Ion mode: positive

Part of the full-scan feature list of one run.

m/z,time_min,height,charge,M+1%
495.600,3.16,5.3e3,3,93
255.945,3.17,1.4e4,-,-
204.105,3.17,4.5e3,-,-
858.524,3.17,5.4e3,1,44
429.764,3.17,4.9e3,-,-
863.480,3.17,4.7e3,1,53
440.755,3.17,4.7e3,-,-
438.279,3.17,4.3e3,-,-
432.242,3.17,3.6e3,-,-
505.297,3.18,9.4e3,1,30
477.306,3.19,1.9e4,2,55
600.657,3.19,9.3e3,3,57
521.808,3.19,5.1e3,2,70
505.964,3.19,3.6e3,3,81
236.999,3.19,6.4e3,-,-
597.315,3.19,5.4e3,-,-
592.315,3.19,3.9e3,2,63
400.533,3.20,1.0e4,3,58
690.704,3.20,1.5e4,3,112
255.942,3.20,1.4e4,-,-
528.016,3.20,4.0e3,-,-
430.893,3.21,5.8e3,-,-
503.539,3.21,5.6e3,2,74
579.309,3.21,3.9e3,2,66
503.789,3.21,7.1e3,-,-
639.794,3.21,6.7e3,2,67
548.794,3.21,3.9e3,-,-
902.548,3.21,3.7e3,-,-
907.505,3.21,3.7e3,1,39
789.463,3.22,1.1e4,-,-
414.211,3.22,7.5e3,-,-
460.290,3.22,5.8e3,-,-
451.778,3.22,5.1e3,-,-
462.769,3.22,4.9e3,-,-
463.263,3.22,4.7e3,-,-
271.114,3.22,4.6e3,-,-
285.058,3.22,3.6e3,-,-
269.089,3.22,1.8e4,-,-
201.103,3.22,1.8e4,-,-
130.064,3.22,1.7e4,1,10
